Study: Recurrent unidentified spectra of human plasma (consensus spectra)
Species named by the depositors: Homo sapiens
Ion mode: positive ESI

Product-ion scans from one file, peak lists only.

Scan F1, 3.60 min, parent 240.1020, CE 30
- 240.1019 -> 100.0
- 119.0731 -> 0.6
- 89.0599 -> 0.9

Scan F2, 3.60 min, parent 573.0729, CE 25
- 573.0750 -> 8.3
- 570.0675 -> 3.1
- 569.8691 -> 3.4
- 569.6738 -> 7.4
- 563.8737 -> 10.1
- 563.6749 -> 10.9
- 563.4749 -> 7.6
- 560.2737 -> 3.0
- 549.2630 -> 3.7
- 540.3045 -> 5.6
- 518.7701 -> 7.8
- 472.2558 -> 3.1
- 472.0055 -> 4.1
- 387.1521 -> 6.5
- 318.1133 -> 9.6
- 316.1136 -> 17.6
- 245.0769 -> 29.3
- 217.0821 -> 18.8
- 204.0889 -> 3.7
- 203.0848 -> 45.3
- 201.0872 -> 3.7
- 199.0714 -> 3.1
- 187.0717 -> 15.2
- 178.2290 -> 7.2
- 176.0935 -> 4.5
- 175.0900 -> 67.1
- 158.0636 -> 4.0
- 141.0665 -> 2.7
- 131.0805 -> 2.9
- 130.0685 -> 12.3
- 106.0489 -> 4.2
- 105.0562 -> 3.8
- 104.0530 -> 100.0
- 102.0550 -> 4.2
- 61.0109 -> 4.5
- 56.0496 -> 21.0

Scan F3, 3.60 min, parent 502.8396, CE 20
- 502.8394 -> 100.0
- 485.3447 -> 11.3
- 385.2446 -> 6.4
- 306.2028 -> 4.2
- 288.1919 -> 1.4
- 216.1428 -> 1.4
- 215.1390 -> 12.9
- 197.1290 -> 1.6
- 154.0861 -> 1.6
- 102.0914 -> 5.0

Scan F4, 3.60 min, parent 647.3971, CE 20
- 647.3968 -> 100.0
- 629.3866 -> 0.8
- 476.3076 -> 4.8
- 459.2808 -> 1.2
- 385.2444 -> 5.9
- 210.0501 -> 0.8

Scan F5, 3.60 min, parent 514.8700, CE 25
- 511.2029 -> 5.3
- 479.8585 -> 2.3
- 478.2011 -> 3.4
- 477.6997 -> 4.9
- 344.1564 -> 5.0
- 316.1129 -> 8.4
- 246.0791 -> 7.7
- 245.0757 -> 96.1
- 218.0842 -> 8.2
- 217.0806 -> 100.0
- 207.0965 -> 5.8
- 199.0701 -> 12.1
- 185.0542 -> 4.8
- 181.0596 -> 19.1
- 110.0695 -> 7.3
- 102.0532 -> 6.4
- 88.0376 -> 11.5
- 84.0427 -> 3.1
- 80.9461 -> 3.7

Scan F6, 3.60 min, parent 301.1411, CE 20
- 301.1403 -> 100.0
- 297.0647 -> 1.1
- 283.1753 -> 5.3
- 283.1286 -> 1.6
- 283.0609 -> 2.8
- 254.8873 -> 1.9
- 246.9243 -> 2.5
- 246.8884 -> 2.6
- 222.9429 -> 1.1
- 212.9746 -> 1.1
- 204.9327 -> 2.4
- 189.0157 -> 18.1
- 186.9884 -> 1.4
- 185.1282 -> 5.5
- 177.1114 -> 1.9
- 171.0052 -> 10.4
- 170.0556 -> 1.8
- 169.0968 -> 1.2
- 157.1333 -> 3.6
- 151.0863 -> 1.2
- 144.0765 -> 2.4
- 143.0448 -> 2.9
- 133.0858 -> 7.2
- 132.9868 -> 1.5
- 132.1015 -> 1.7
- 126.0546 -> 1.7
- 117.1020 -> 2.8
- 116.0704 -> 2.3
- 95.0854 -> 1.2
- 89.0598 -> 6.3
- 86.0965 -> 3.7
- 81.0697 -> 1.2
- 80.9476 -> 1.9
- 72.0808 -> 5.7
- 62.9817 -> 1.5
- 62.0600 -> 1.1

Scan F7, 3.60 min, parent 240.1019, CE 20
- 240.1020 -> 100.0
- 133.0861 -> 0.5
- 89.0599 -> 1.3

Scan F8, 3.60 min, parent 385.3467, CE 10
- 385.3465 -> 100.0
- 367.3356 -> 6.1
- 97.0647 -> 1.8

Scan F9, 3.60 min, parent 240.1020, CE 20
- 240.1019 -> 100.0
- 89.0596 -> 1.0

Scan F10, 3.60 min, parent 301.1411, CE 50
- 246.9107 -> 8.1
- 226.8936 -> 10.0
- 192.9147 -> 15.9
- 190.9536 -> 8.9
- 182.9263 -> 9.1
- 176.9382 -> 15.1
- 161.0120 -> 9.9
- 146.9964 -> 13.5
- 134.9963 -> 13.8
- 131.0854 -> 7.8
- 116.9858 -> 12.0
- 106.0650 -> 9.4
- 105.0698 -> 11.4
- 102.9701 -> 10.8
- 98.9753 -> 10.2
- 95.0855 -> 14.6
- 93.0698 -> 10.7
- 91.0542 -> 12.7
- 89.0596 -> 11.7
- 86.0965 -> 62.6
- 85.0284 -> 44.9
- 84.9597 -> 35.2
- 84.0808 -> 21.0
- 84.0444 -> 10.7
- 81.0699 -> 22.4
- 79.0541 -> 9.5
- 72.0808 -> 52.5
- 70.0652 -> 23.8
- 69.0699 -> 11.6
- 67.0543 -> 16.2
- 62.9818 -> 15.1
- 57.0700 -> 15.2
- 56.9648 -> 100.0
- 55.9344 -> 8.6
- 55.0543 -> 20.3
- 51.9400 -> 8.6

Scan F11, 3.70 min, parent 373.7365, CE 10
- 373.7369 -> 100.0
- 215.1391 -> 1.6

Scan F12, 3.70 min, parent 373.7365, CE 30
- 373.7362 -> 2.9
- 361.2446 -> 4.8
- 306.2026 -> 9.4
- 300.7077 -> 3.1
- 289.1950 -> 4.0
- 288.1917 -> 35.8
- 271.1841 -> 2.7
- 270.1812 -> 23.7
- 263.1602 -> 2.5
- 252.1699 -> 2.7
- 246.1529 -> 2.1
- 245.1495 -> 24.0
- 228.1230 -> 5.0
- 227.1391 -> 5.0
- 221.1390 -> 4.1
- 216.1425 -> 7.3
- 215.1390 -> 83.3
- 198.1320 -> 6.5
- 197.1284 -> 73.2
- 173.1002 -> 2.6
- 172.0968 -> 35.2
- 171.1127 -> 2.4
- 155.0895 -> 7.1
- 154.0862 -> 100.0
- 135.1127 -> 2.9
- 118.0863 -> 11.5
- 110.0964 -> 6.7
